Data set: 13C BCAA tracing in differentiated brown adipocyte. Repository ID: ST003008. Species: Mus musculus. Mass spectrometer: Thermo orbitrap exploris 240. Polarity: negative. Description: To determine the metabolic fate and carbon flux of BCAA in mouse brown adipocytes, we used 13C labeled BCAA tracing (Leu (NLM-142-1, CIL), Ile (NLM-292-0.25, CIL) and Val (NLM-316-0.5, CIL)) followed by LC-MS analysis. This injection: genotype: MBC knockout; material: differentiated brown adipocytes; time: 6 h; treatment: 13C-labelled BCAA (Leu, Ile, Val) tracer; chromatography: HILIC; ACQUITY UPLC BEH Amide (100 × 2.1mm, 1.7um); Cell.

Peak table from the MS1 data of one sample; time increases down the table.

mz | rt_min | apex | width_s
335.1716 | 0.95 | 7.7e4 | 4
135.9211 | 0.95 | 7.5e4 | 16
146.0247 | 0.97 | 2.4e5 | 6
325.0350 | 0.97 | 1.7e5 | 12
335.0098 | 0.97 | 1.7e5 | 3
177.0921 | 0.97 | 1.2e5 | 9
136.9913 | 0.97 | 1.0e5 | 13
293.8975 | 0.97 | 9.0e4 | 5
521.0558 | 0.97 | 7.2e4 | 9
406.9722 | 0.97 | 6.5e4 | 4
203.9625 | 0.98 | 6.2e5 | 3
205.9596 | 0.98 | 3.5e5 | 4
307.1765 | 0.98 | 2.8e5 | 5
505.0820 | 0.98 | 1.8e5 | 6
155.1077 | 0.98 | 1.7e5 | 17
248.0598 | 0.98 | 1.3e5 | 7
332.9942 | 0.98 | 1.2e5 | 4
433.9912 | 0.98 | 1.1e5 | 10
129.0194 | 1.00 | 5.8e5 | 3
364.9875 | 1.00 | 2.6e5 | 13
207.0873 | 1.00 | 2.4e5 | 3
202.0598 | 1.00 | 2.3e5 | 3
340.9960 | 1.00 | 1.9e5 | 12
346.0128 | 1.00 | 1.2e5 | 13
188.9343 | 1.00 | 1.0e5 | 5
562.9519 | 1.00 | 9.6e4 | 12
247.9138 | 1.00 | 8.2e4 | 9
96.9601 | 1.00 | 6.3e4 | 13
362.9902 | 1.01 | 3.6e5 | 14
351.0104 | 1.01 | 2.7e5 | 13
143.0349 | 1.01 | 1.8e5 | 6
558.9580 | 1.01 | 1.4e5 | 8
135.0906 | 1.01 | 1.3e5 | 16
253.1097 | 1.01 | 1.2e5 | 4
342.9931 | 1.01 | 1.2e5 | 13
154.0371 | 1.01 | 1.1e5 | 37
507.0789 | 1.01 | 1.0e5 | 13
120.0204 | 1.01 | 8.4e4 | 37
169.1234 | 1.01 | 8.1e4 | 10
135.1044 | 1.01 | 7.1e4 | 15
113.9914 | 1.03 | 2.2e5 | 4
560.9550 | 1.03 | 1.9e5 | 10
350.0168 | 1.03 | 1.4e5 | 10
431.9942 | 1.03 | 1.2e5 | 15
348.0099 | 1.03 | 1.1e5 | 10
132.0304 | 1.03 | 9.3e4 | 15
203.0866 | 1.04 | 5.0e5 | 36
334.9024 | 1.04 | 3.5e5 | 3
203.0878 | 1.04 | 3.4e5 | 6
126.9360 | 1.04 | 2.7e5 | 6
332.9052 | 1.04 | 2.3e5 | 9
213.9969 | 1.04 | 1.4e5 | 4
336.8993 | 1.04 | 1.3e5 | 7
355.0101 | 1.04 | 1.3e5 | 5
311.1446 | 1.04 | 9.9e4 | 8
119.9939 | 1.04 | 7.7e4 | 14
168.9893 | 1.04 | 7.5e4 | 14
338.9092 | 1.04 | 7.4e4 | 4
85.0295 | 1.05 | 6.1e5 | 8
483.9709 | 1.05 | 1.6e5 | 5
327.0321 | 1.05 | 1.3e5 | 16
202.9773 | 1.05 | 1.2e5 | 16
306.1561 | 1.05 | 1.2e5 | 9
244.8973 | 1.05 | 1.1e5 | 9
95.0251 | 1.05 | 1.0e5 | 9
390.8535 | 1.05 | 8.3e4 | 18
327.9912 | 1.05 | 7.7e4 | 8
202.0704 | 1.07 | 8.6e5 | 3
202.0886 | 1.07 | 5.1e5 | 14
202.0676 | 1.07 | 4.0e5 | 28
106.0411 | 1.07 | 3.7e5 | 15
190.9407 | 1.07 | 3.6e5 | 13
179.0382 | 1.07 | 2.1e5 | 10
101.0608 | 1.07 | 1.6e5 | 13
289.9802 | 1.07 | 1.2e5 | 9
121.9997 | 1.07 | 9.7e4 | 37
292.9313 | 1.07 | 6.3e4 | 10
616.8277 | 1.08 | 2.1e5 | 13
137.9407 | 1.08 | 2.0e5 | 28
321.9896 | 1.08 | 1.7e5 | 5
288.9260 | 1.08 | 1.6e5 | 13
358.9065 | 1.08 | 1.4e5 | 24
201.9064 | 1.08 | 1.3e5 | 58
630.8046 | 1.08 | 1.2e5 | 12
278.0567 | 1.08 | 1.0e5 | 7
484.8928 | 1.08 | 7.6e4 | 10
188.9586 | 1.10 | 9.0e5 | 9
190.9532 | 1.10 | 6.1e5 | 21
88.0040 | 1.10 | 5.6e5 | 25
188.9602 | 1.10 | 4.8e5 | 10
188.9435 | 1.10 | 4.4e5 | 17
113.9914 | 1.10 | 2.7e5 | 7
224.9096 | 1.10 | 2.7e5 | 6
233.9732 | 1.10 | 1.5e5 | 6
190.9641 | 1.10 | 1.4e5 | 10
215.0380 | 1.10 | 1.4e5 | 7
186.0774 | 1.10 | 1.3e5 | 33
296.9690 | 1.10 | 1.2e5 | 4
618.8246 | 1.10 | 1.2e5 | 11
309.9529 | 1.10 | 1.1e5 | 5
